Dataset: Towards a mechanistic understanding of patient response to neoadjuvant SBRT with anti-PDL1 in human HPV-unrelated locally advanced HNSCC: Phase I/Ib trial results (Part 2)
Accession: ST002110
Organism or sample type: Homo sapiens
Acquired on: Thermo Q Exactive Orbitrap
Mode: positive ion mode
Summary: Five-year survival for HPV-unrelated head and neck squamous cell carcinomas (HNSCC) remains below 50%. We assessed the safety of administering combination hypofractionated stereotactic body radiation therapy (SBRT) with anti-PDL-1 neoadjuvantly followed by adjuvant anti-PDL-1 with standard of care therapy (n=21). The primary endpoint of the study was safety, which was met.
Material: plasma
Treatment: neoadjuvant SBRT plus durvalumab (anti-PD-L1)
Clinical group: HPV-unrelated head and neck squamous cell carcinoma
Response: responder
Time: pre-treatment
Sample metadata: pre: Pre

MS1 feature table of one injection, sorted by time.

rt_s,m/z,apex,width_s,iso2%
146,226.951,3.2e3,4,-
146,262.179,3.0e3,3,-
147,113.071,5.3e4,2,-
147,831.570,9.8e3,3,-
147,145.023,7.4e3,8,-
147,750.541,6.5e3,4,-
147,131.956,6.0e3,5,-
147,547.355,5.9e3,3,-
147,299.257,5.3e3,3,-
148,144.934,7.9e3,5,-
148,138.906,7.0e3,3,-
148,240.121,5.0e3,3,-
149,81.045,8.2e4,1,-
149,113.071,7.1e4,2,-
149,71.060,1.7e4,4,-
149,312.325,1.1e4,2,-
149,111.092,5.3e3,4,-
149,221.870,2.9e3,2,-
149,84.064,9.8e4,15,-
149,500.273,8.3e3,4,-
149,132.035,3.9e3,3,-
149,65.019,3.0e3,5,-
149,102.055,2.6e3,3,-
149,106.950,2.3e3,8,-
150,478.292,3.3e4,6,-
150,542.323,4.7e3,5,-
151,112.519,5.3e3,3,-
151,182.022,3.4e3,7,-
151,290.074,2.9e3,5,-
151,81.045,6.8e4,2,-
151,525.373,1.7e4,14,-
151,546.352,1.5e4,14,-
151,792.549,3.7e3,4,-
151,750.541,3.7e3,7,-
151,141.102,3.6e3,11,-
151,199.015,2.9e3,9,-
151,528.307,2.2e3,5,-
152,152.081,6.2e3,4,-
152,844.489,4.3e3,5,-
152,112.519,3.9e3,7,-
152,747.607,2.3e3,19,-
152,637.304,1.1e4,2,-
152,785.082,3.1e3,3,-
152,835.663,2.8e3,20,-
152,84.044,2.3e3,5,-
152,103.095,2.0e3,4,-
153,221.870,2.0e3,4,-
153,524.370,7.1e4,14,-
153,104.107,1.8e4,3,-
153,184.073,1.1e4,10,-
153,104.959,1.0e4,6,-
153,139.915,8.0e3,4,-
153,833.648,6.0e3,8,-
153,746.568,5.4e3,9,-
153,144.934,5.2e3,5,-
153,782.060,5.0e3,13,-
153,797.528,4.7e3,5,-
153,767.574,3.6e3,21,-
153,281.247,3.5e3,2,-
153,147.032,3.2e3,5,-
153,764.521,2.9e3,9,-
153,368.425,2.8e3,12,-
153,731.539,2.5e3,5,-
153,104.952,2.2e3,4,-
154,680.479,2.6e3,5,-
154,761.641,2.2e3,5,-
154,216.986,1.8e3,12,-
155,858.595,3.4e3,21,-
155,468.308,3.4e3,5,-
155,504.307,3.3e3,3,-
155,131.956,2.7e3,5,-
155,637.761,2.6e3,5,-
155,256.299,2.3e3,11,-
155,176.952,4.6e3,15,-
155,774.597,4.4e3,8,-
155,250.177,3.0e3,4,-
155,771.068,2.1e3,12,-
156,608.742,7.1e3,6,-
156,793.557,6.2e3,5,-
156,796.075,6.0e3,12,-
156,753.587,5.1e3,8,-
156,556.441,4.9e3,5,-
156,797.587,4.4e3,17,-
156,747.572,4.2e3,7,-
156,784.075,3.9e3,13,-
156,366.373,3.6e3,5,-
156,727.567,3.3e3,2,-
156,704.523,2.8e3,11,-
156,305.303,2.8e3,23,-
156,179.933,2.8e3,5,-
156,184.069,2.6e3,4,-
156,119.089,2.5e3,9,-
156,821.493,2.4e3,5,-
156,532.336,2.3e3,3,-
156,820.619,2.1e3,4,-
156,419.747,2.1e3,7,-
156,424.362,6.6e3,5,-
156,763.594,5.4e3,6,-
156,336.326,5.4e3,3,-
156,754.535,4.6e3,10,-
156,866.536,3.8e3,8,-
156,125.000,3.4e3,5,-
156,140.991,3.3e3,23,-
156,863.512,3.1e3,10,-
156,152.047,3.1e3,6,-
156,819.572,3.1e3,7,-
156,824.555,2.8e3,8,-
156,745.556,1.9e3,5,-
157,226.951,3.1e3,8,-
157,821.528,2.1e3,8,-
157,809.083,2.0e3,4,-
157,795.067,6.0e3,15,-
157,753.557,2.6e3,6,-
157,600.467,2.6e3,5,-
157,523.357,1.9e3,5,-
158,772.617,2.6e3,7,-
158,165.113,2.4e3,6,-
158,144.838,2.4e3,6,-
158,103.955,2.6e5,6,-
158,186.981,1.2e4,49,-
158,864.519,3.6e3,7,-
158,743.575,3.3e3,11,-
159,518.322,9.4e3,6,-
159,512.415,6.6e3,2,-
159,730.593,4.9e3,9,-
159,352.320,4.8e3,3,-
159,728.558,3.3e3,10,-
159,698.528,3.1e3,7,-
159,216.923,2.5e3,9,-
159,178.949,2.3e3,9,-
159,324.326,1.5e4,3,-
159,468.389,6.7e3,7,-
159,429.318,5.0e3,5,-
159,807.067,3.7e3,16,-
160,385.292,6.6e3,4,-
160,380.336,6.4e3,3,-
160,797.082,3.5e3,11,-
160,228.232,3.1e3,6,-
160,252.174,2.5e3,16,-
161,341.266,5.2e3,4,-
161,336.310,4.6e3,3,-
161,615.779,2.7e3,18,-
161,112.021,6.0e3,16,-
162,81.045,5.4e4,2,-
162,113.071,4.7e4,3,-
162,98.071,7.9e3,2,-
162,138.102,2.1e3,6,-
162,786.600,1.8e5,34,25
162,780.551,9.4e4,10,-
162,804.550,5.8e4,10,-
162,544.339,3.2e4,3,-
162,832.582,3.0e4,20,-
162,834.599,2.8e4,23,-
162,84.057,1.6e4,14,-
162,179.093,1.4e4,3,-
162,759.635,1.4e4,12,-
162,813.681,1.3e4,21,-
162,355.281,1.2e4,9,-
162,794.565,1.0e4,3,-
162,152.082,7.5e3,4,-
162,566.320,7.2e3,3,-
162,769.557,6.6e3,2,-
162,79.990,6.5e3,2,-
162,757.621,6.2e3,12,-
162,746.604,5.9e3,9,-
162,175.954,4.7e3,31,-
162,820.524,4.6e3,19,-
162,807.632,4.5e3,9,-
162,148.993,4.2e3,12,-
162,770.601,4.1e3,5,-
162,482.846,4.1e3,10,-
162,494.323,4.0e3,3,-
162,120.055,3.8e3,4,-
162,798.598,3.6e3,3,-
162,733.556,3.1e3,16,-
162,106.950,3.1e3,2,-
162,637.762,3.1e3,6,-
162,360.362,2.9e3,4,-
162,108.081,2.8e3,11,-
162,130.086,2.6e3,16,-
162,395.356,2.6e3,2,-
162,326.378,2.6e3,11,-
162,755.539,2.5e3,4,-
162,145.031,2.1e3,5,-
162,407.747,1.9e3,10,-
163,758.569,3.3e5,12,-
163,782.568,2.8e5,10,-
163,760.584,2.0e5,12,12
163,784.583,1.5e5,23,-
163,810.600,1.3e5,12,24
163,703.574,9.3e4,23,14
163,808.582,7.4e4,20,-
163,139.988,6.1e4,76,-
163,731.605,3.1e4,12,18
163,181.014,2.8e4,76,-
163,141.983,2.2e4,73,-
163,811.666,2.2e4,12,-
163,675.543,2.1e4,18,-
163,725.556,2.1e4,3,18
163,568.339,2.0e4,3,-
